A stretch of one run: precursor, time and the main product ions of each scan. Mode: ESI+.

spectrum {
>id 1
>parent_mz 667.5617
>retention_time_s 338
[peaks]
[70.0322,8]
[98.0323,3]
[115.0600,100]
[116.0440,16]
[133.0724,14]
[159.0524,5]
[237.2068,5]
[254.2350,4]
[283.2523,6]
[284.2498,4]
[295.1379,3]
[297.2290,40]
[298.2336,3]
[305.2841,3]
[311.2846,7]
[333.2785,11]
[349.2695,4]
[351.2545,3]
[351.2913,45]
[352.2832,32]
[353.2766,8]
[369.3040,39]
[370.3109,11]
[387.3171,6]
[395.1577,38]
[396.1616,12]
[397.1657,3]
[667.5645,48]
}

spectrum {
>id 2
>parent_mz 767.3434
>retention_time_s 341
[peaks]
[395.1583,100]
[396.1620,29]
[397.1570,5]
[398.2384,30]
[399.2402,4]
[413.1702,5]
}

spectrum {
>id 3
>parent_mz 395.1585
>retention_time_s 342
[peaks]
[109.0750,3]
[395.1591,100]
}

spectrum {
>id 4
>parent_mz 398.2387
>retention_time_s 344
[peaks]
[340.3473,3]
[396.1596,4]
[396.2162,5]
[398.2380,100]
}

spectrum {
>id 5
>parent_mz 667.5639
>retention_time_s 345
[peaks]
[70.0305,7]
[97.0488,3]
[115.0594,100]
[116.0442,20]
[116.0611,7]
[133.0724,8]
[135.0940,5]
[141.0421,5]
[159.0543,13]
[219.1951,5]
[237.2057,8]
[283.2511,10]
[311.2834,7]
[333.2800,20]
[351.2919,80]
[352.2815,34]
[353.2836,9]
[367.2891,5]
[369.3028,58]
[370.3067,11]
[371.3051,4]
[387.3155,5]
[388.3178,4]
[398.2387,6]
[664.4807,14]
[665.4658,6]
[665.5462,6]
[667.5620,56]
}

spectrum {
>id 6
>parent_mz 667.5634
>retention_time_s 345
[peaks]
[113.0425,4]
[115.0596,100]
[116.0442,12]
[133.0733,6]
[141.0434,5]
[159.0535,10]
[237.2071,8]
[283.2520,5]
[305.2864,3]
[311.2830,6]
[333.2799,12]
[334.2858,5]
[349.2772,4]
[351.2920,47]
[352.2763,30]
[353.2800,8]
[367.2811,4]
[369.3036,40]
[370.3044,11]
[387.3195,5]
[664.4729,6]
[667.5602,49]
}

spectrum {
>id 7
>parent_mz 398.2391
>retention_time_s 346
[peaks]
[165.0285,7]
[398.2387,100]
}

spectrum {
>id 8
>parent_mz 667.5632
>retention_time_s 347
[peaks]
[70.0319,8]
[115.0596,100]
[116.0440,18]
[116.0623,7]
[133.0726,8]
[141.0408,5]
[159.0556,7]
[237.2048,8]
[254.2364,5]
[283.2517,6]
[311.2864,7]
[333.2811,16]
[334.2832,5]
[351.2914,59]
[352.2827,32]
[353.2783,7]
[369.3025,43]
[370.3078,12]
[387.3143,9]
[664.4728,4]
[665.5440,3]
[667.5626,61]
}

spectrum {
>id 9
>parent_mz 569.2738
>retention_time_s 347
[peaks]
[149.0733,3]
[158.9471,2]
[193.0471,6]
[195.0632,9]
[211.0595,6]
[303.0786,5]
[311.2861,4]
[327.1675,3]
[332.0821,7]
[358.1896,6]
[360.1497,8]
[373.1223,4]
[389.1503,2]
[390.1547,3]
[405.1487,8]
[406.1527,2]
[457.1407,2]
[496.2029,2]
[513.2155,17]
[514.2186,4]
[552.2684,5]
[553.2719,3]
[569.2751,100]
}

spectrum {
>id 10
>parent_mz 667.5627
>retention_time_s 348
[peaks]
[70.0304,3]
[115.0597,100]
[116.0434,16]
[116.0612,6]
[133.0708,5]
[159.0537,6]
[237.2051,6]
[283.2520,4]
[309.2809,4]
[311.2839,8]
[333.2816,13]
[351.2928,45]
[352.2793,30]
[353.2876,5]
[369.3035,35]
[370.3019,8]
[387.3190,4]
[667.5616,49]
}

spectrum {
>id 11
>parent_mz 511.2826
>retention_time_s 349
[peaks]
[207.1166,11]
[208.1202,6]
[234.0530,100]
[235.0598,28]
[236.0624,4]
[252.0639,41]
[253.0678,3]
[256.2518,11]
[283.2527,9]
[299.1897,4]
[300.1942,12]
[327.1279,29]
[328.1275,5]
[509.2048,4]
[511.2782,9]
}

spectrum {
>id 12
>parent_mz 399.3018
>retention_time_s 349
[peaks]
[311.2831,25]
[312.2872,6]
[397.1761,6]
[399.3017,100]
}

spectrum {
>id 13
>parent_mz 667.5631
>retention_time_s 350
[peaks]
[70.0321,9]
[97.0467,4]
[97.0726,3]
[115.0599,100]
[116.0432,21]
[133.0722,5]
[159.0554,11]
[237.2071,4]
[254.2367,3]
[283.2504,6]
[309.2769,4]
[311.2836,7]
[333.2818,10]
[351.2913,55]
[352.2775,32]
[353.2893,6]
[369.3049,41]
[370.3054,12]
[387.3168,7]
[667.5649,45]
}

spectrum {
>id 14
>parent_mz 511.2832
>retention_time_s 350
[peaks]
[194.1088,4]
[207.1160,8]
[225.1293,4]
[234.0528,100]
[235.0582,22]
[236.0514,7]
[252.0652,31]
[253.0730,5]
[254.0641,4]
[256.2476,11]
[299.1796,4]
[300.1956,7]
[327.1305,19]
[328.1344,5]
[332.1846,7]
[509.3033,5]
[511.2828,13]
}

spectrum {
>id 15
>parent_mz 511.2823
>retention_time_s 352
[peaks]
[207.1175,24]
[225.1304,7]
[234.0528,100]
[235.0588,26]
[252.0642,28]
[253.0647,6]
[256.2524,18]
[283.2504,9]
[299.1859,6]
[300.1923,7]
[327.1290,23]
[328.1410,8]
[457.2126,5]
[511.2812,14]
}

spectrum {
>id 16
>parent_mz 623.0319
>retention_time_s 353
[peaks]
[269.9239,5]
[287.9341,4]
[289.9327,6]
[290.9141,4]
[331.9437,12]
[351.9509,8]
[353.9457,5]
[373.9563,4]
[393.9641,23]
[395.9603,4]
[413.9709,12]
[415.9670,14]
[455.9824,20]
[457.9779,6]
[475.9894,22]
[477.9860,40]
[478.9808,5]
[540.0040,100]
[541.0061,9]
[558.0151,30]
[623.0322,96]
}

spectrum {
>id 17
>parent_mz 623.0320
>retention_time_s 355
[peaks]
[269.9245,4]
[287.9359,4]
[289.9314,5]
[329.9482,4]
[331.9441,11]
[333.9398,5]
[351.9519,8]
[373.9571,5]
[393.9624,20]
[395.9594,5]
[413.9709,12]
[415.9658,12]
[455.9826,18]
[457.9794,6]
[475.9893,19]
[477.9859,39]
[478.9869,4]
[540.0042,93]
[541.0054,10]
[558.0154,30]
[623.0313,100]
}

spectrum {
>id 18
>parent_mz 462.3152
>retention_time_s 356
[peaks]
[223.0522,1]
[225.0270,1]
[333.1570,1]
[350.1852,15]
[351.1878,5]
[352.1978,1]
[462.3145,100]
}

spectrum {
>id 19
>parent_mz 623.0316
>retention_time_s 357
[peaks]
[125.9669,4]
[289.9307,6]
[290.9160,4]
[331.9445,10]
[351.9503,7]
[373.9572,4]
[393.9639,22]
[395.9590,4]
[413.9720,13]
[415.9668,11]
[455.9811,18]
[457.9801,6]
[475.9893,20]
[477.9853,35]
[540.0036,98]
[541.0071,10]
[558.0151,31]
[623.0311,100]
}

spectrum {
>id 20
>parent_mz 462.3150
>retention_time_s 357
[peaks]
[238.0497,1]
[300.0522,1]
[333.1566,1]
[350.1842,12]
[351.1888,3]
[352.1997,1]
[462.3134,100]
}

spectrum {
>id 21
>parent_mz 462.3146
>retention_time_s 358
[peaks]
[238.0560,1]
[333.1555,1]
[350.1850,16]
[351.1896,3]
[352.1968,1]
[459.3479,1]
[462.3146,100]
}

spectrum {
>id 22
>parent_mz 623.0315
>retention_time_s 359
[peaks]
[125.9659,5]
[269.9233,5]
[289.9305,6]
[331.9444,12]
[351.9520,8]
[393.9639,20]
[413.9702,11]
[415.9667,13]
[455.9831,19]
[457.9797,7]
[475.9896,20]
[477.9853,35]
[540.0037,98]
[541.0048,10]
[558.0146,31]
[623.0315,100]
}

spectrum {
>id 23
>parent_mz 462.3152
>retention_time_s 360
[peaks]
[220.0385,1]
[225.0247,1]
[238.0518,1]
[333.1580,1]
[350.1849,10]
[351.1906,2]
[352.1985,1]
[459.3045,1]
[462.3147,100]
}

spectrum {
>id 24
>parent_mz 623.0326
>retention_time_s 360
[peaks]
[287.9356,4]
[289.9322,6]
[331.9453,12]
[351.9523,7]
[393.9637,18]
[413.9695,11]
[415.9671,11]
[455.9840,15]
[457.9776,6]
[475.9893,18]
[477.9859,36]
[540.0038,91]
[541.0060,9]
[558.0153,31]
[623.0317,100]
}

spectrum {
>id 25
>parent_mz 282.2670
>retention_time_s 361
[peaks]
[69.0361,40]
[79.0217,15]
[81.0385,32]
[83.0543,100]
[86.0293,20]
[93.0400,59]
[95.0558,83]
[97.0355,45]
[97.0727,65]
[100.0474,43]
[105.0424,12]
[107.0582,48]
[109.0731,27]
[111.0535,31]
[111.0902,16]
[114.0645,33]
[121.0751,53]
[125.0704,26]
[128.0810,23]
[135.0929,54]
[142.0979,14]
[149.1091,30]
[153.1055,14]
[163.1267,12]
[240.2533,34]
[247.2277,28]
[265.2379,20]
[282.2667,18]
}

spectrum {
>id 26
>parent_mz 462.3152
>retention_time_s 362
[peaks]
[171.1182,1]
[299.0499,1]
[333.1560,1]
[350.1859,11]
[351.1864,4]
[352.1956,1]
[381.2921,1]
[459.3051,3]
[459.3473,2]
[460.3106,2]
[462.3145,100]
}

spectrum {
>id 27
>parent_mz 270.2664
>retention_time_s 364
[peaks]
[88.0449,6]
[95.0564,6]
[102.0647,10]
[116.0825,8]
[148.0627,5]
[270.2666,100]
}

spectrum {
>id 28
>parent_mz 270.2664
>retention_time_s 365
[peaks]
[88.0444,7]
[102.0620,10]
[116.0782,4]
[142.0791,4]
[158.1319,4]
[214.2011,4]
[254.2331,4]
[270.2652,100]
}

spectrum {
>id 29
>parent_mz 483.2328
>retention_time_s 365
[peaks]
[142.9150,86]
[160.9271,7]
[481.3133,5]
[483.2314,100]
}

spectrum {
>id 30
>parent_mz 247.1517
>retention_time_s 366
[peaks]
[83.0284,7]
[98.0290,6]
[104.0309,5]
[107.0319,8]
[120.0548,20]
[124.0611,100]
[148.0645,29]
[153.0407,5]
[154.0505,9]
[165.0925,8]
}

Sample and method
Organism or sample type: Micrococcus sp.
MS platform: impact HD
This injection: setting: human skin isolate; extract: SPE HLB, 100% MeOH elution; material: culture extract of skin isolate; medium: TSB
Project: Human Skin Microbiome Isolates
MassIVE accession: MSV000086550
